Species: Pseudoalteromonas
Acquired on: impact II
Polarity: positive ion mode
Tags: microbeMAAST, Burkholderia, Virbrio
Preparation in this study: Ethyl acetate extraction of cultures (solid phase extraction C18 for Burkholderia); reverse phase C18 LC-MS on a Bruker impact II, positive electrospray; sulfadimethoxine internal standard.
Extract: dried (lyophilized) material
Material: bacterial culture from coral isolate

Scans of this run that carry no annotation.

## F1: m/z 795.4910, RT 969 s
moz 795.484; intensity 2.9 / moz 624.472; intensity 2.6 / moz 623.468; intensity 7.3 / moz 340.229; intensity 2.9 / moz 339.225; intensity 25.0 / moz 338.222; intensity 100.0 / moz 300.207; intensity 3.0 / moz 299.204; intensity 13.9 / moz 95.085; intensity 3.2

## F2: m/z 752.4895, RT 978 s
moz 752.487; intensity 35.4 / moz 612.471; intensity 3.5 / moz 611.468; intensity 9.6 / moz 303.217; intensity 4.5 / moz 302.223; intensity 18.8 / moz 301.219; intensity 100.0 / moz 287.203; intensity 2.3 / moz 273.224; intensity 5.7 / moz 273.188; intensity 4.5 / moz 135.117; intensity 2.1
moz 97.101; intensity 3.5 / moz 95.086; intensity 2.6 / moz 83.085; intensity 2.3

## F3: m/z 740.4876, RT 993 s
moz 740.487; intensity 45.9 / moz 600.469; intensity 6.9 / moz 599.468; intensity 17.5 / moz 352.237; intensity 6.0 / moz 303.220; intensity 4.7 / moz 302.223; intensity 14.4 / moz 301.219; intensity 100.0 / moz 289.217; intensity 11.0 / moz 273.224; intensity 6.5 / moz 273.188; intensity 8.4
moz 271.173; intensity 4.1 / moz 221.153; intensity 5.7 / moz 220.170; intensity 27.1 / moz 95.085; intensity 4.2

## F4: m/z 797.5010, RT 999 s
moz 797.498; intensity 15.9 / moz 627.489; intensity 3.1 / moz 626.488; intensity 13.2 / moz 625.485; intensity 29.4 / moz 303.217; intensity 4.6 / moz 302.223; intensity 18.6 / moz 301.219; intensity 100.0 / moz 273.225; intensity 7.2 / moz 197.081; intensity 8.7 / moz 121.101; intensity 2.1
moz 109.101; intensity 2.0 / moz 97.101; intensity 2.7 / moz 95.085; intensity 3.5 / moz 83.086; intensity 2.4

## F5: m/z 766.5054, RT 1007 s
moz 766.504; intensity 32.4 / moz 626.489; intensity 3.4 / moz 625.485; intensity 8.3 / moz 319.230; intensity 2.1 / moz 303.218; intensity 4.6 / moz 302.223; intensity 17.6 / moz 301.220; intensity 100.0 / moz 299.204; intensity 3.1 / moz 273.225; intensity 5.2 / moz 97.102; intensity 2.6
moz 95.086; intensity 2.3 / moz 83.086; intensity 2.5

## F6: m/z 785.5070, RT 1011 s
moz 785.506; intensity 88.8 / moz 647.469; intensity 8.3 / moz 615.499; intensity 6.6 / moz 614.495; intensity 33.6 / moz 613.493; intensity 68.6 / moz 359.268; intensity 8.8 / moz 322.237; intensity 11.0 / moz 321.255; intensity 7.7 / moz 304.226; intensity 8.9 / moz 303.243; intensity 14.1
moz 276.196; intensity 20.6 / moz 221.172; intensity 11.0 / moz 220.170; intensity 100.0 / moz 218.154; intensity 7.6

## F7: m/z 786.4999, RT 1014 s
moz 786.501; intensity 48.4 / moz 647.468; intensity 15.9 / moz 615.493; intensity 7.2 / moz 614.492; intensity 28.5 / moz 613.494; intensity 46.5 / moz 322.239; intensity 12.2 / moz 321.254; intensity 5.5 / moz 304.226; intensity 9.1 / moz 303.243; intensity 8.9 / moz 301.220; intensity 6.2
moz 276.196; intensity 16.5 / moz 221.173; intensity 15.9 / moz 220.170; intensity 100.0 / moz 218.153; intensity 5.6

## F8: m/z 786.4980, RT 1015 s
moz 786.497; intensity 38.8 / moz 784.503; intensity 5.9 / moz 783.500; intensity 5.0 / moz 647.469; intensity 8.9 / moz 615.482; intensity 6.9 / moz 614.491; intensity 19.0 / moz 613.494; intensity 26.3 / moz 322.238; intensity 12.2 / moz 321.256; intensity 4.2 / moz 304.227; intensity 7.9
moz 303.243; intensity 6.4 / moz 276.196; intensity 12.2 / moz 221.172; intensity 13.6 / moz 220.170; intensity 100.0

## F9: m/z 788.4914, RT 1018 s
moz 788.485; intensity 20.4 / moz 786.492; intensity 31.4 / moz 785.502; intensity 14.6 / moz 647.465; intensity 6.9 / moz 615.482; intensity 7.7 / moz 614.482; intensity 24.1 / moz 613.491; intensity 17.4 / moz 322.238; intensity 9.6 / moz 304.229; intensity 9.9 / moz 289.216; intensity 6.1
moz 276.194; intensity 10.4 / moz 221.172; intensity 19.1 / moz 221.153; intensity 11.4 / moz 220.169; intensity 100.0

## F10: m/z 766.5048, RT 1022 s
moz 766.503; intensity 30.2 / moz 626.488; intensity 2.9 / moz 625.485; intensity 7.9 / moz 319.230; intensity 2.3 / moz 303.219; intensity 4.1 / moz 302.223; intensity 18.6 / moz 301.219; intensity 100.0 / moz 273.225; intensity 5.5 / moz 97.102; intensity 3.4 / moz 83.086; intensity 2.1

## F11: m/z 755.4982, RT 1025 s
moz 755.495; intensity 31.4 / moz 615.476; intensity 4.4 / moz 614.478; intensity 9.8 / moz 378.263; intensity 2.9 / moz 322.238; intensity 12.1 / moz 304.228; intensity 7.9 / moz 276.195; intensity 7.3 / moz 221.172; intensity 15.6 / moz 221.154; intensity 17.9 / moz 220.169; intensity 100.0
moz 138.055; intensity 2.7 / moz 109.101; intensity 3.4 / moz 95.086; intensity 3.3 / moz 81.070; intensity 3.3

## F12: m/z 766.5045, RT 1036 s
moz 766.503; intensity 38.2 / moz 626.482; intensity 5.4 / moz 625.484; intensity 9.8 / moz 348.254; intensity 2.5 / moz 303.219; intensity 5.6 / moz 302.222; intensity 18.8 / moz 301.219; intensity 100.0 / moz 273.224; intensity 5.8 / moz 135.117; intensity 2.6 / moz 121.101; intensity 2.6
moz 109.101; intensity 2.6 / moz 97.102; intensity 2.5 / moz 95.086; intensity 3.1 / moz 83.086; intensity 4.1

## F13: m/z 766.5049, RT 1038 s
moz 766.501; intensity 33.9 / moz 626.488; intensity 4.2 / moz 625.484; intensity 10.6 / moz 348.255; intensity 4.4 / moz 303.215; intensity 5.5 / moz 302.223; intensity 17.5 / moz 301.220; intensity 100.0 / moz 273.223; intensity 3.9 / moz 121.102; intensity 3.1 / moz 109.101; intensity 4.2
moz 97.102; intensity 2.7 / moz 95.085; intensity 3.7 / moz 83.086; intensity 2.9

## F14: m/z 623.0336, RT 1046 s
moz 623.031; intensity 100.0 / moz 558.016; intensity 35.0 / moz 540.006; intensity 83.9 / moz 477.990; intensity 41.1 / moz 475.994; intensity 35.4 / moz 455.986; intensity 27.2 / moz 415.973; intensity 21.4 / moz 413.977; intensity 26.7 / moz 393.970; intensity 40.9 / moz 351.960; intensity 17.1
moz 331.953; intensity 27.0 / moz 290.928; intensity 13.2 / moz 289.942; intensity 19.7 / moz 125.992; intensity 14.0

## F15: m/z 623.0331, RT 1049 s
moz 623.031; intensity 100.0 / moz 558.015; intensity 29.2 / moz 540.005; intensity 82.1 / moz 477.990; intensity 41.4 / moz 475.993; intensity 33.8 / moz 455.986; intensity 25.7 / moz 415.972; intensity 23.2 / moz 413.975; intensity 23.3 / moz 393.972; intensity 39.4 / moz 353.955; intensity 12.1
moz 351.959; intensity 19.0 / moz 331.954; intensity 25.2 / moz 289.943; intensity 17.6 / moz 269.938; intensity 13.2

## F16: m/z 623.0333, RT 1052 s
moz 623.032; intensity 100.0 / moz 558.015; intensity 26.7 / moz 540.005; intensity 81.0 / moz 477.989; intensity 49.6 / moz 475.994; intensity 32.6 / moz 455.987; intensity 27.2 / moz 415.974; intensity 19.9 / moz 413.976; intensity 25.2 / moz 393.971; intensity 43.5 / moz 351.960; intensity 19.7
moz 331.954; intensity 26.9 / moz 289.942; intensity 16.8 / moz 269.937; intensity 12.9 / moz 125.991; intensity 13.1

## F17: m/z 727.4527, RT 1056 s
moz 727.450; intensity 53.9 / moz 533.456; intensity 8.2 / moz 377.755; intensity 7.2 / moz 307.244; intensity 7.8 / moz 289.215; intensity 3.6 / moz 237.220; intensity 3.1 / moz 195.003; intensity 100.0 / moz 176.992; intensity 3.8 / moz 135.116; intensity 4.9 / moz 123.117; intensity 3.5
moz 121.101; intensity 4.5 / moz 95.086; intensity 5.2 / moz 83.086; intensity 3.1 / moz 81.070; intensity 3.4

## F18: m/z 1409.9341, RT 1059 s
moz 1409.929; intensity 18.8 / moz 1407.924; intensity 4.1 / moz 705.468; intensity 4.7 / moz 547.470; intensity 2.2 / moz 535.462; intensity 5.9 / moz 534.459; intensity 33.3 / moz 533.456; intensity 100.0 / moz 354.245; intensity 2.1 / moz 353.241; intensity 13.6 / moz 352.238; intensity 57.3
moz 311.257; intensity 5.7 / moz 297.241; intensity 3.5

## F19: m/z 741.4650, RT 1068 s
moz 741.466; intensity 58.0 / moz 547.471; intensity 4.9 / moz 353.242; intensity 23.7 / moz 352.239; intensity 96.8 / moz 195.003; intensity 100.0 / moz 136.076; intensity 4.7 / moz 134.097; intensity 4.6 / moz 95.086; intensity 3.9 / moz 86.096; intensity 12.1 / moz 81.070; intensity 3.4

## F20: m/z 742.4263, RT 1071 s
moz 548.474; intensity 2.9 / moz 547.470; intensity 6.7 / moz 353.240; intensity 10.2 / moz 352.238; intensity 28.2 / moz 297.109; intensity 3.4 / moz 220.169; intensity 3.2 / moz 196.005; intensity 4.4 / moz 195.003; intensity 100.0 / moz 182.080; intensity 3.1 / moz 136.074; intensity 4.4
moz 86.096; intensity 6.9

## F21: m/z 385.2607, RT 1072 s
moz 322.237; intensity 6.3 / moz 315.754; intensity 9.2 / moz 315.251; intensity 26.5 / moz 314.750; intensity 50.7 / moz 294.279; intensity 8.2 / moz 234.185; intensity 14.8 / moz 221.172; intensity 15.8 / moz 220.170; intensity 100.0 / moz 142.026; intensity 37.3 / moz 95.085; intensity 4.4
moz 94.065; intensity 9.0 / moz 85.064; intensity 4.5

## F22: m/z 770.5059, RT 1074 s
moz 770.501; intensity 47.9 / moz 629.490; intensity 5.3 / moz 628.494; intensity 9.0 / moz 507.404; intensity 3.7 / moz 322.238; intensity 12.8 / moz 304.226; intensity 8.6 / moz 276.196; intensity 8.0 / moz 264.100; intensity 5.8 / moz 222.157; intensity 4.1 / moz 221.153; intensity 36.2
moz 220.170; intensity 100.0 / moz 167.126; intensity 6.4 / moz 166.122; intensity 64.3 / moz 110.060; intensity 3.4

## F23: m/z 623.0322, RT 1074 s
moz 623.031; intensity 100.0 / moz 558.016; intensity 28.0 / moz 540.008; intensity 72.6 / moz 477.990; intensity 46.2 / moz 475.996; intensity 38.5 / moz 455.988; intensity 28.7 / moz 415.973; intensity 19.9 / moz 413.978; intensity 23.2 / moz 393.971; intensity 42.2 / moz 351.961; intensity 27.3
moz 331.954; intensity 25.6 / moz 289.943; intensity 14.9 / moz 287.948; intensity 12.0 / moz 125.993; intensity 13.5

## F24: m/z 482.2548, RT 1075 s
moz 482.255; intensity 100.0 / moz 320.175; intensity 10.7 / moz 264.111; intensity 4.9 / moz 120.045; intensity 6.6

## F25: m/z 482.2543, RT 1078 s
moz 482.253; intensity 100.0 / moz 410.163; intensity 6.8 / moz 320.178; intensity 11.7 / moz 308.177; intensity 5.1

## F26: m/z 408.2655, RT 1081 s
moz 408.265; intensity 100.0 / moz 323.201; intensity 8.0 / moz 280.106; intensity 3.7 / moz 268.107; intensity 9.6 / moz 266.130; intensity 4.6 / moz 253.119; intensity 14.5 / moz 252.113; intensity 45.6 / moz 224.117; intensity 3.7 / moz 205.168; intensity 3.2 / moz 178.158; intensity 3.6
moz 106.028; intensity 3.3 / moz 105.070; intensity 2.9

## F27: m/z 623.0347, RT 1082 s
moz 623.032; intensity 100.0 / moz 558.018; intensity 24.9 / moz 540.007; intensity 67.4 / moz 477.991; intensity 30.6 / moz 475.996; intensity 26.6 / moz 455.987; intensity 25.2 / moz 415.974; intensity 22.4 / moz 413.975; intensity 23.4 / moz 393.971; intensity 32.4 / moz 351.959; intensity 13.2
moz 331.953; intensity 17.9 / moz 291.939; intensity 10.2 / moz 290.929; intensity 9.9 / moz 289.945; intensity 17.7

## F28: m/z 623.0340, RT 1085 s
moz 623.031; intensity 100.0 / moz 558.017; intensity 25.5 / moz 540.005; intensity 71.0 / moz 477.989; intensity 36.7 / moz 475.993; intensity 30.9 / moz 455.988; intensity 27.0 / moz 415.973; intensity 20.6 / moz 413.977; intensity 19.5 / moz 393.970; intensity 40.8 / moz 351.958; intensity 15.7
moz 331.953; intensity 25.5 / moz 291.939; intensity 14.9 / moz 289.943; intensity 15.8 / moz 269.936; intensity 13.1

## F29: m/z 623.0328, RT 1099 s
moz 623.032; intensity 100.0 / moz 558.018; intensity 30.2 / moz 540.006; intensity 78.8 / moz 477.990; intensity 45.2 / moz 475.995; intensity 27.1 / moz 455.987; intensity 25.4 / moz 415.973; intensity 25.7 / moz 413.977; intensity 29.5 / moz 393.971; intensity 41.4 / moz 331.955; intensity 27.8
moz 289.943; intensity 14.2 / moz 269.937; intensity 14.5 / moz 125.991; intensity 13.9 / moz 101.071; intensity 13.8

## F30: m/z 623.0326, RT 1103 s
moz 623.032; intensity 100.0 / moz 558.017; intensity 27.4 / moz 541.009; intensity 13.6 / moz 540.007; intensity 81.6 / moz 477.990; intensity 41.4 / moz 475.994; intensity 35.8 / moz 455.988; intensity 26.7 / moz 415.972; intensity 22.3 / moz 413.977; intensity 30.0 / moz 393.971; intensity 45.5
moz 351.960; intensity 20.7 / moz 331.953; intensity 35.4 / moz 290.926; intensity 18.6 / moz 289.944; intensity 18.7
